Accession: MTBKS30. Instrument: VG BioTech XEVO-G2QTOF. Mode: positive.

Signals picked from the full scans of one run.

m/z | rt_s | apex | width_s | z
663.126 | 316 | 3.2e2 | 1 | -
110.020 | 316 | 3.9e2 | 1 | -
642.207 | 316 | 3.3e2 | 1 | -
763.244 | 316 | 6.6e2 | 1 | -
642.174 | 316 | 4.2e2 | 1 | -
643.189 | 316 | 4.1e2 | 3 | 1
491.175 | 316 | 8.2e2 | 1 | -
642.194 | 317 | 3.3e2 | 1 | -
598.212 | 317 | 3.6e2 | 2 | -
1137.331 | 317 | 5.4e2 | 1 | -
554.232 | 317 | 3.5e2 | 1 | -
1117.360 | 317 | 3.1e2 | 1 | -
594.152 | 317 | 5.2e2 | 1 | -
597.192 | 317 | 8.3e2 | 1 | -
642.180 | 317 | 3.4e2 | 0 | -
595.182 | 317 | 3.3e2 | 1 | -
747.136 | 317 | 3.2e2 | 1 | 1
1217.304 | 317 | 4.3e2 | 1 | -
495.196 | 317 | 3.3e2 | 1 | -
595.194 | 318 | 3.8e2 | 1 | -
467.194 | 318 | 4.0e2 | 0 | -
820.291 | 318 | 4.5e2 | 3 | -
475.174 | 318 | 3.5e2 | 1 | -
1119.391 | 318 | 3.4e2 | 1 | 1
1140.351 | 318 | 3.7e2 | 2 | -
594.174 | 318 | 6.2e2 | 3 | 1
819.293 | 319 | 8.1e2 | 1 | -
1119.341 | 319 | 4.7e2 | 1 | -
1218.343 | 319 | 4.2e2 | 1 | -
749.139 | 319 | 3.0e2 | 1 | -
466.174 | 319 | 3.9e2 | 1 | -
612.158 | 319 | 3.2e2 | 1 | -
1217.326 | 319 | 8.0e2 | 2 | 1
529.204 | 319 | 7.3e2 | 2 | 1
573.145 | 319 | 7.4e2 | 1 | 1
1139.400 | 319 | 6.9e2 | 1 | -
1120.362 | 319 | 3.9e2 | 2 | 1
630.284 | 319 | 4.7e2 | 1 | -
607.153 | 319 | 4.1e2 | 1 | -
745.147 | 319 | 3.0e2 | 1 | -
467.176 | 319 | 4.6e2 | 2 | -
467.202 | 319 | 5.7e2 | 1 | -
509.205 | 320 | 5.3e2 | 1 | -
466.196 | 320 | 7.3e2 | 3 | -
529.217 | 320 | 4.4e2 | 1 | -
1217.289 | 320 | 3.1e2 | 1 | -
466.188 | 320 | 6.0e2 | 2 | -
1218.324 | 320 | 5.2e2 | 0 | -
484.221 | 320 | 4.9e2 | 1 | -
610.724 | 320 | 3.1e2 | 2 | -
221.154 | 320 | 4.6e2 | 1 | -
583.219 | 320 | 3.3e2 | 1 | -
747.128 | 321 | 4.0e2 | 1 | -
594.167 | 321 | 6.0e2 | 1 | -
363.104 | 321 | 3.7e2 | 1 | -
155.106 | 321 | 4.1e2 | 1 | -
631.285 | 321 | 3.9e2 | 1 | -
475.175 | 321 | 3.3e2 | 1 | -
650.202 | 321 | 3.2e2 | 1 | -
749.118 | 321 | 3.0e2 | 1 | 1
747.140 | 321 | 3.4e2 | 1 | -
1119.375 | 321 | 3.2e2 | 1 | -
509.174 | 321 | 5.8e2 | 1 | -
553.236 | 321 | 5.6e2 | 1 | -
529.214 | 321 | 3.9e2 | 1 | 1
509.194 | 321 | 3.6e2 | 1 | -
495.191 | 321 | 3.7e2 | 1 | -
650.190 | 322 | 5.7e2 | 1 | 1
553.266 | 322 | 4.0e2 | 1 | -
611.156 | 322 | 3.8e2 | 2 | -
484.195 | 322 | 3.8e2 | 1 | -
494.197 | 322 | 6.7e2 | 1 | 1
509.185 | 322 | 5.2e2 | 1 | -
610.180 | 322 | 7.6e2 | 2 | -
610.159 | 323 | 6.2e2 | 2 | -
650.204 | 323 | 4.2e2 | 1 | -
761.254 | 323 | 4.7e2 | 2 | 1
610.168 | 323 | 8.4e2 | 2 | -
650.182 | 323 | 4.1e2 | 1 | -
185.152 | 323 | 4.0e2 | 2 | -
169.087 | 323 | 4.2e2 | 2 | -
494.194 | 324 | 4.0e2 | 1 | -
169.084 | 324 | 3.5e2 | 2 | -
167.144 | 324 | 3.0e2 | 1 | -
512.192 | 324 | 3.3e2 | 1 | -
169.979 | 324 | 4.4e2 | 1 | -
609.172 | 324 | 8.6e2 | 2 | -
593.153 | 324 | 4.7e2 | 1 | -
609.184 | 325 | 5.1e2 | 1 | -
579.193 | 325 | 6.1e2 | 1 | -
567.194 | 326 | 4.3e2 | 1 | -
545.209 | 326 | 3.5e2 | 1 | -
592.168 | 326 | 3.4e2 | 1 | -
130.966 | 326 | 3.9e2 | 3 | -
549.222 | 326 | 3.4e2 | 1 | -
579.193 | 326 | 5.7e2 | 1 | -
112.018 | 326 | 4.8e2 | 3 | -
155.106 | 326 | 3.7e2 | 3 | -
567.224 | 326 | 7.7e2 | 1 | -
467.278 | 326 | 3.8e2 | 1 | -
609.148 | 326 | 4.0e2 | 2 | -
488.191 | 327 | 3.5e2 | 1 | -
291.040 | 327 | 3.8e2 | 1 | -
510.195 | 327 | 3.2e2 | 2 | -
607.137 | 327 | 5.2e2 | 1 | -
309.015 | 327 | 5.2e2 | 1 | -
555.132 | 327 | 4.5e2 | 1 | -
169.087 | 327 | 4.3e2 | 1 | -
174.077 | 327 | 3.3e2 | 0 | -
579.184 | 327 | 6.4e2 | 1 | -
259.078 | 327 | 4.8e2 | 1 | -
163.061 | 327 | 3.0e2 | 1 | -
502.157 | 327 | 3.0e2 | 1 | -
510.179 | 327 | 7.8e2 | 1 | -
317.194 | 327 | 5.5e2 | 1 | -
427.147 | 327 | 3.0e2 | 1 | -
527.185 | 327 | 6.1e2 | 1 | -
291.036 | 327 | 3.4e2 | 1 | -
489.192 | 327 | 3.0e2 | 1 | -
366.021 | 328 | 6.3e2 | 2 | -
567.202 | 328 | 4.8e2 | 1 | -
701.315 | 328 | 3.6e2 | 1 | -
145.048 | 328 | 3.4e2 | 3 | -
127.039 | 328 | 3.2e2 | 2 | -
158.960 | 328 | 8.5e2 | 2 | -
555.129 | 328 | 5.6e2 | 2 | -
97.028 | 328 | 3.4e2 | 2 | -
567.232 | 328 | 3.0e2 | 1 | -
241.071 | 328 | 3.6e2 | 2 | -
555.144 | 328 | 3.2e2 | 1 | -
259.084 | 328 | 3.8e2 | 1 | -
163.058 | 328 | 3.6e2 | 1 | -
557.135 | 328 | 5.3e2 | 2 | -
547.200 | 328 | 3.1e2 | 1 | -
591.159 | 329 | 5.3e2 | 1 | -
155.107 | 329 | 3.1e2 | 1 | -
511.192 | 329 | 5.9e2 | 1 | 1
763.137 | 329 | 3.7e2 | 1 | -
155.104 | 329 | 3.2e2 | 1 | -
593.156 | 329 | 6.2e2 | 1 | -
627.156 | 329 | 5.0e2 | 1 | -
499.197 | 329 | 5.7e2 | 0 | -
259.079 | 329 | 3.1e2 | 1 | -
594.164 | 329 | 3.5e2 | 1 | -
594.177 | 329 | 3.3e2 | 3 | 1
567.201 | 329 | 3.0e2 | 1 | -
763.130 | 330 | 4.4e2 | 1 | -
607.129 | 330 | 3.7e2 | 1 | -
503.206 | 330 | 3.8e2 | 3 | -
110.018 | 330 | 3.3e2 | 1 | -
1071.370 | 330 | 3.2e2 | 1 | -
265.180 | 330 | 4.0e2 | 1 | -
513.212 | 330 | 3.3e2 | 1 | 1
499.183 | 330 | 3.5e2 | 1 | -
763.137 | 330 | 6.5e2 | 3 | -
586.219 | 330 | 3.9e2 | 3 | -
593.187 | 330 | 3.1e2 | 1 | -
511.205 | 330 | 3.7e2 | 1 | 1
1251.301 | 331 | 5.7e2 | 1 | -
499.201 | 331 | 8.7e2 | 1 | -
511.193 | 331 | 6.7e2 | 3 | -
1154.341 | 331 | 4.1e2 | 3 | -
1053.374 | 331 | 8.6e2 | 3 | -
1071.395 | 331 | 4.1e2 | 1 | -
1171.368 | 331 | 3.1e2 | 1 | -
607.128 | 331 | 3.4e2 | 1 | -
764.144 | 331 | 3.1e2 | 1 | -
628.164 | 331 | 5.7e2 | 2 | -
761.123 | 331 | 3.4e2 | 1 | 1
1133.314 | 331 | 3.3e2 | 1 | -
1054.373 | 331 | 6.6e2 | 1 | -
1170.383 | 331 | 5.3e2 | 2 | -
530.193 | 331 | 4.5e2 | 1 | -
765.143 | 331 | 3.1e2 | 1 | -
586.228 | 331 | 5.1e2 | 1 | -
668.205 | 331 | 3.1e2 | 1 | -
667.179 | 332 | 5.9e2 | 1 | -
1072.391 | 332 | 4.5e2 | 1 | -
1053.348 | 332 | 5.6e2 | 1 | -
1054.384 | 332 | 7.0e2 | 1 | -
567.211 | 332 | 3.3e2 | 2 | -
667.203 | 332 | 5.1e2 | 3 | -
586.236 | 332 | 5.3e2 | 3 | 1
503.209 | 332 | 4.6e2 | 3 | -
1133.341 | 332 | 3.2e2 | 1 | -
630.273 | 332 | 3.7e2 | 1 | 1
1154.358 | 332 | 3.3e2 | 1 | -
1071.363 | 333 | 3.3e2 | 1 | -
1251.264 | 333 | 3.0e2 | 1 | -
1153.324 | 333 | 7.0e2 | 1 | -
530.203 | 333 | 5.3e2 | 2 | -
761.132 | 333 | 4.1e2 | 3 | -
158.964 | 333 | 4.1e2 | 1 | -
499.206 | 333 | 6.5e2 | 2 | -
1153.375 | 333 | 6.2e2 | 1 | -
765.130 | 333 | 3.8e2 | 3 | -
569.225 | 333 | 4.3e2 | 2 | -
1071.403 | 333 | 3.6e2 | 2 | -
499.187 | 333 | 5.8e2 | 2 | -
586.223 | 333 | 4.0e2 | 1 | -
